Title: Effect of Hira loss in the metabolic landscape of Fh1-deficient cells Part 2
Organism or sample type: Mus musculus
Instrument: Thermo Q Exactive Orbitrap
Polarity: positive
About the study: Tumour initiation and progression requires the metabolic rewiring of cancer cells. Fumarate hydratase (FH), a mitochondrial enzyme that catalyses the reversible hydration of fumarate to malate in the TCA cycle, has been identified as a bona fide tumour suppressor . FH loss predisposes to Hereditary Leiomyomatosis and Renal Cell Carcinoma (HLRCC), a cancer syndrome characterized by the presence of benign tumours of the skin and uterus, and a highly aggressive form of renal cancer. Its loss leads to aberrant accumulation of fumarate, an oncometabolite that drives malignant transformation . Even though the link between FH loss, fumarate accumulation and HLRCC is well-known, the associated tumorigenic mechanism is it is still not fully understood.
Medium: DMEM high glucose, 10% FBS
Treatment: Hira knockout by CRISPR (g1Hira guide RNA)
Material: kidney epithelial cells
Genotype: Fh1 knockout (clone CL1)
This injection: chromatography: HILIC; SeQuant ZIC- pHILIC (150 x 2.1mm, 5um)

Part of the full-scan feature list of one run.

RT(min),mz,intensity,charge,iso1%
3.04,447.214,1.6e5,-,-
3.04,98.023,1.5e5,-,-
3.04,369.152,1.4e5,-,-
3.06,281.295,6.4e5,-,-
3.06,88.022,3.7e5,-,-
3.06,220.085,3.2e5,-,-
3.06,475.170,1.9e5,-,-
3.06,174.112,1.9e5,-,-
3.08,453.187,1.2e6,1,21
3.08,111.117,3.8e5,-,-
3.08,255.145,2.3e5,-,-
3.08,74.060,1.6e5,-,-
3.10,137.046,3.0e5,-,-
3.10,99.055,1.9e5,-,-
3.10,257.113,1.5e5,-,-
3.12,268.104,1.1e6,1,9
3.12,132.066,2.7e5,-,-
3.12,212.103,2.2e5,-,-
3.14,251.077,3.6e5,-,-
3.14,182.056,2.2e5,-,-
3.14,282.298,1.4e5,-,-
3.16,79.021,8.2e5,-,-
3.16,164.092,3.2e5,-,-
3.16,212.106,2.9e5,-,-
3.16,162.112,1.6e5,-,-
3.18,112.051,4.7e5,-,-
3.18,258.108,3.8e5,-,-
3.20,282.191,2.4e5,-,-
3.20,409.175,1.9e5,1,40
3.20,180.077,1.9e5,-,-
3.20,211.131,1.8e5,-,-
3.23,114.091,1.1e6,-,-
3.23,165.076,7.2e5,-,-
3.23,182.102,4.6e5,-,-
3.23,315.158,4.4e5,-,-
3.23,212.087,3.3e5,-,-
3.23,138.066,3.0e5,-,-
3.23,205.119,2.0e5,-,-
3.23,192.086,2.0e5,-,-
3.23,147.065,1.8e5,-,-
3.23,369.347,1.7e5,-,-
3.23,187.058,1.7e5,-,-
3.23,177.069,1.6e5,-,-
3.23,425.214,1.6e5,-,-
3.23,89.060,1.5e5,-,-
3.23,221.138,1.4e5,-,-
3.23,103.039,1.4e5,-,-
3.23,176.092,1.4e5,-,-
3.25,146.081,7.4e5,-,-
3.25,86.060,5.8e5,-,-
3.25,98.984,5.8e5,-,-
3.25,197.128,1.8e5,-,-
3.25,486.281,1.6e5,-,-
3.25,136.056,1.5e5,-,-
3.27,347.149,5.4e5,-,-
3.27,210.147,3.6e5,-,-
3.27,246.144,2.3e5,-,-
3.27,126.066,1.8e5,-,-
3.27,208.162,1.7e5,-,-
3.27,210.094,1.7e5,-,-
3.27,74.060,1.6e5,-,-
3.29,211.131,4.9e5,-,-
3.29,137.059,4.3e5,-,-
3.29,174.132,1.9e5,-,-
3.29,241.079,1.8e5,-,-
3.31,106.086,8.3e5,-,-
3.31,215.139,6.8e5,1,16
3.31,200.172,1.5e5,-,-
3.31,276.126,1.4e5,-,-
3.31,177.054,1.4e5,-,-
3.33,96.044,3.4e5,-,-
3.33,236.130,1.8e5,-,-
3.35,218.138,1.5e6,-,-
3.35,102.128,1.0e6,-,-
3.35,192.123,2.9e5,-,-
3.35,210.216,2.5e5,-,-
3.35,138.055,1.3e5,-,-
3.37,241.154,9.3e5,-,-
3.37,222.170,1.5e5,-,-
3.39,132.102,8.5e5,-,-
3.39,141.066,6.9e5,-,-
3.41,114.061,3.4e5,-,-
3.41,115.086,3.3e5,-,-
3.41,229.155,3.2e5,-,-
3.41,114.073,2.8e5,-,-
3.41,114.034,1.9e5,-,-
3.41,442.064,1.9e5,-,-
3.41,219.142,1.8e5,-,-
3.44,136.048,8.8e5,-,-
3.44,307.143,3.5e5,-,-
3.44,86.071,2.2e5,-,-
3.44,440.067,1.7e5,-,-
3.44,155.093,1.5e5,-,-
3.44,347.136,1.5e5,-,-
3.46,115.063,1.2e6,-,-
3.46,88.076,5.3e5,-,-
3.46,141.113,5.0e5,-,-
3.46,217.082,1.6e5,-,-
3.46,117.091,1.6e5,-,-
3.46,288.225,1.4e5,-,-
3.48,103.054,9.0e5,-,-
3.48,352.198,4.0e5,-,-
3.48,366.152,2.6e5,-,-
3.48,146.118,2.3e5,-,-
3.48,242.158,1.7e5,-,-
3.48,496.277,1.7e5,-,-
3.50,114.101,1.4e5,-,-
3.52,158.117,4.4e5,-,-
3.52,114.055,3.0e5,-,-
3.52,115.050,1.7e5,-,-
3.54,137.046,7.4e5,-,-
3.54,212.087,3.9e5,-,-
3.54,300.289,1.5e5,-,-
3.54,342.202,1.4e5,-,-
3.54,438.379,1.4e5,-,-
3.54,212.128,1.4e5,-,-
3.56,302.305,3.0e5,-,-
3.56,275.075,2.3e5,-,-
3.56,556.363,2.1e5,-,-
3.56,421.199,1.4e5,-,-
3.58,98.984,6.1e5,-,-
3.58,275.103,2.6e5,-,-
3.58,174.992,2.6e5,-,-
3.58,787.602,1.7e5,-,-
3.58,166.123,1.5e5,-,-
3.60,237.087,7.4e5,-,-
3.60,120.075,6.3e5,-,-
3.60,760.583,4.5e5,1,53
3.60,91.054,3.5e5,-,-
3.60,215.094,2.9e5,-,-
3.60,259.069,2.8e5,-,-
3.60,120.065,2.6e5,-,-
3.60,196.080,2.5e5,-,-
3.60,84.064,2.3e5,-,-
3.63,404.218,1.5e6,-,-
3.63,114.091,1.2e6,-,-
3.63,120.044,4.8e5,-,-
3.63,77.038,3.5e5,-,-
3.63,175.108,3.0e5,-,-
3.63,759.571,3.0e5,-,-
3.63,733.555,2.9e5,-,-
3.63,120.090,2.7e5,-,-
3.63,121.065,2.5e5,-,-
3.63,549.299,2.1e5,-,-
3.63,226.082,1.7e5,-,-
3.65,377.174,1.1e6,1,21
3.65,188.068,7.0e5,-,-
3.65,294.154,3.9e5,-,-
3.65,105.070,3.2e5,-,-
3.65,512.249,3.2e5,-,-
3.65,93.070,2.6e5,-,-
3.65,397.111,2.2e5,-,-
3.65,79.053,2.1e5,-,-
3.65,353.147,2.0e5,-,-
3.67,210.050,1.2e6,1,8
3.67,121.078,7.9e5,-,-
3.67,86.096,6.4e5,-,-
3.67,421.138,4.6e5,-,-
3.67,119.073,4.5e5,-,-
3.67,161.107,4.3e5,-,-
3.67,393.202,2.7e5,-,-
3.67,172.075,2.4e5,-,-
3.69,166.108,1.4e6,-,-
3.69,166.073,1.3e6,-,-
3.69,79.021,1.3e6,-,-
3.69,166.063,1.2e6,-,-
3.69,166.144,1.2e6,1,7
3.69,172.116,9.3e5,-,-
3.69,91.054,5.9e5,-,-
3.69,166.113,5.5e5,-,-
3.69,148.076,4.9e5,-,-
3.69,568.311,4.0e5,1,27
3.69,408.209,3.3e5,-,-
3.69,331.165,3.1e5,-,-
3.69,478.254,2.6e5,-,-
3.69,505.221,2.5e5,-,-
3.69,784.582,2.2e5,-,-
3.71,193.095,1.1e6,-,-
3.71,166.115,4.6e5,-,-
3.71,492.087,4.3e5,-,-
3.71,119.069,3.4e5,-,-
3.71,102.046,3.0e5,-,-
3.71,422.184,2.6e5,-,-
3.71,120.099,2.2e5,-,-
3.71,232.129,2.0e5,-,-
3.71,340.122,1.8e5,-,-
3.73,166.098,1.0e6,-,-
3.73,166.066,7.2e5,-,-
3.73,166.147,4.8e5,-,-
3.73,494.084,4.7e5,-,-
3.73,203.103,4.6e5,-,-
3.73,166.059,4.2e5,-,-
3.73,120.072,4.2e5,-,-
3.73,120.069,3.8e5,-,-
3.73,195.088,3.5e5,-,-
3.73,166.124,3.0e5,-,-
3.73,445.223,2.4e5,-,-
3.73,120.118,2.3e5,-,-
3.73,200.172,2.0e5,-,-
3.73,550.708,2.0e5,-,-
3.73,384.176,1.5e5,-,-
3.73,166.046,1.4e5,-,-
3.75,250.051,1.4e6,-,-
3.75,446.219,8.1e5,1,20
3.75,548.296,6.0e5,-,-
3.75,166.029,5.3e5,-,-
3.75,656.252,4.5e5,-,-
3.75,405.221,3.9e5,1,29
3.75,77.038,3.9e5,-,-
3.75,345.087,3.4e5,-,-
3.75,265.139,3.1e5,-,-
3.75,394.189,2.7e5,-,-
3.75,356.154,1.9e5,-,-
3.75,354.036,1.5e5,-,-
3.77,281.140,1.2e6,1,12
3.77,339.621,5.4e5,-,-
3.77,137.081,4.4e5,-,-
3.77,261.121,4.3e5,-,-
3.77,298.167,4.0e5,-,-
3.77,280.144,2.9e5,-,-
3.77,447.160,2.4e5,-,-
3.77,347.170,2.1e5,-,-
3.77,170.081,2.1e5,-,-
3.77,212.080,2.0e5,-,-
3.77,427.154,1.6e5,-,-
3.77,126.091,1.5e5,-,-
3.77,353.207,1.5e5,-,-
3.79,98.984,4.9e5,-,-
3.79,160.097,2.0e5,-,-
3.81,86.096,1.4e6,-,-
3.81,446.168,4.2e5,-,-
3.81,216.066,2.4e5,-,-
3.81,461.138,2.2e5,-,-
3.81,424.186,2.1e5,-,-
3.86,227.139,1.7e5,-,-
3.88,191.085,1.0e6,1,9
3.88,98.984,5.4e5,-,-
3.88,212.106,3.5e5,-,-
3.88,140.011,3.3e5,-,-
3.88,315.158,3.0e5,-,-
3.88,111.055,2.2e5,-,-
3.88,330.060,1.7e5,-,-
3.92,262.165,1.4e6,1,12
3.92,88.076,5.2e5,-,-
3.92,158.081,2.6e5,-,-
3.92,342.202,2.2e5,-,-
3.92,157.170,2.2e5,-,-
3.92,212.109,1.5e5,-,-
3.94,172.097,1.6e5,-,-
3.96,212.087,3.9e5,-,-
3.96,240.142,3.4e5,-,-
3.96,137.046,2.0e5,-,-
3.96,105.074,1.8e5,-,-
3.98,148.097,1.4e6,1,9
3.98,112.051,7.8e5,-,-
3.98,162.022,1.8e5,-,-
3.98,221.092,1.4e5,-,-
3.98,210.113,1.3e5,-,-
4.00,276.196,4.0e5,-,-
4.00,246.124,2.4e5,-,-
4.00,212.081,1.7e5,-,-
4.00,354.285,1.6e5,-,-
4.00,212.112,1.4e5,-,-
4.03,144.102,1.1e6,-,-
4.03,159.113,8.0e5,-,-
4.03,212.125,1.4e5,-,-
4.05,162.076,1.5e6,-,-
4.05,228.098,9.6e5,1,11
4.05,161.092,4.1e5,-,-
4.07,167.163,2.4e5,-,-
4.07,76.076,2.0e5,-,-
4.07,306.181,1.3e5,-,-
4.09,112.051,1.4e6,1,9
4.09,530.142,2.0e5,-,-
4.09,392.287,1.6e5,-,-
4.09,439.185,1.5e5,-,-
4.11,154.086,1.4e5,-,-
4.11,482.405,1.3e5,-,-
4.13,319.054,2.6e5,-,-
4.15,133.099,9.6e5,-,-
4.15,88.076,5.0e5,-,-
4.15,179.048,3.8e5,-,-
4.15,204.112,3.7e5,-,-
4.15,421.200,1.4e5,-,-
4.19,132.117,1.3e6,-,-
4.19,132.083,8.2e5,1,9
4.19,132.062,7.0e5,-,-
4.19,212.105,3.7e5,-,-
4.19,146.081,3.3e5,-,-
4.19,310.139,1.5e5,-,-
4.19,252.048,1.4e5,-,-
4.21,86.098,8.6e5,-,-
4.21,350.192,6.3e5,-,-
4.21,202.071,3.7e5,-,-
4.21,174.014,3.2e5,-,-
4.21,86.100,2.5e5,-,-
4.21,106.086,2.3e5,-,-
4.21,389.202,1.6e5,-,-
4.23,133.099,1.4e6,1,6
4.23,120.081,1.2e6,-,-
4.23,184.061,3.3e5,-,-
4.23,164.092,3.2e5,-,-
4.23,212.081,2.1e5,-,-
4.23,204.154,2.1e5,-,-
4.23,86.105,2.0e5,-,-
4.23,86.087,2.0e5,-,-
4.23,188.111,2.0e5,-,-
4.23,354.035,1.7e5,-,-
4.23,319.140,1.7e5,-,-
4.23,410.184,1.6e5,-,-
4.23,86.118,1.5e5,-,-
4.25,452.167,4.0e5,-,-
4.25,86.105,2.4e5,-,-
4.25,536.165,2.0e5,-,-
4.25,198.087,1.9e5,-,-
4.25,86.088,1.7e5,-,-
4.28,132.093,1.3e6,-,-
4.28,132.060,8.7e5,-,-
4.28,129.102,4.8e5,-,-
4.28,257.053,3.4e5,-,-
4.28,95.060,3.4e5,-,-
4.28,86.092,1.9e5,-,-
4.28,154.086,1.8e5,-,-
4.28,212.078,1.6e5,-,-
4.28,204.043,1.6e5,-,-
4.30,132.121,5.4e5,-,-
4.30,385.101,3.6e5,-,-
4.30,205.121,2.6e5,-,-
4.30,201.087,2.3e5,-,-
4.30,132.146,2.2e5,-,-
4.32,132.087,1.2e6,-,-
4.32,303.056,3.0e5,-,-
4.32,132.128,2.0e5,-,-
4.32,132.123,1.8e5,-,-
4.32,132.071,1.8e5,-,-
4.32,535.330,1.6e5,-,-
4.34,192.066,1.9e5,-,-
4.36,209.092,7.6e5,-,-
4.36,205.119,1.7e5,-,-
4.38,187.108,1.6e6,-,-
4.38,217.118,7.9e5,-,-
4.38,204.133,5.0e5,-,-
4.38,204.131,3.8e5,-,-
4.38,321.202,3.3e5,-,-
4.38,191.103,2.7e5,-,-
4.38,204.136,2.2e5,-,-
4.38,347.170,2.1e5,-,-
4.38,136.112,1.7e5,-,-
4.38,89.071,1.6e5,-,-
4.38,85.028,1.4e5,-,-
4.40,145.049,1.4e6,-,-
4.40,84.044,5.4e5,-,-
4.40,148.060,5.1e5,-,-
4.40,118.081,4.5e5,-,-
4.40,373.164,2.9e5,-,-
4.40,99.055,1.9e5,-,-
4.40,100.112,1.8e5,-,-
4.40,191.111,1.5e5,-,-
4.40,204.151,1.4e5,-,-
4.42,171.076,1.0e6,-,-
4.42,98.984,5.1e5,-,-
4.42,478.264,3.5e5,-,-
4.42,163.073,2.8e5,-,-
4.42,144.065,2.7e5,-,-
4.42,133.032,2.7e5,-,-
4.42,344.034,2.3e5,-,-
4.42,215.023,1.8e5,-,-
4.42,88.112,1.8e5,-,-
4.42,206.040,1.4e5,-,-
4.44,216.098,1.0e6,-,-
4.44,118.082,8.0e5,-,-
4.44,371.237,4.3e5,-,-
4.44,120.102,1.7e5,-,-
4.46,136.076,8.7e5,-,-
4.49,458.102,4.8e5,-,-
4.49,315.158,1.9e5,-,-
4.49,264.124,1.5e5,-,-
4.51,127.073,1.5e6,-,-
4.51,102.128,1.2e6,-,-
4.51,118.075,5.3e5,-,-
4.51,141.066,5.2e5,-,-
4.51,118.121,4.7e5,-,-
4.51,118.097,4.2e5,-,-
4.51,288.149,2.3e5,-,-
4.51,136.112,1.5e5,-,-
4.53,130.086,9.3e5,-,-
4.53,132.060,6.9e5,-,-
4.53,460.099,4.4e5,-,-
4.53,112.051,2.3e5,-,-
4.53,132.078,2.3e5,-,-
4.53,129.066,1.8e5,-,-
4.53,163.053,1.4e5,-,-
4.53,405.190,1.3e5,-,-
4.55,132.146,2.9e5,-,-
4.57,288.192,4.6e5,-,-
4.57,111.055,2.5e5,-,-
4.59,133.099,1.2e6,1,12
4.59,514.312,7.1e5,1,26
4.59,140.068,1.9e5,-,-
4.59,436.254,1.8e5,-,-
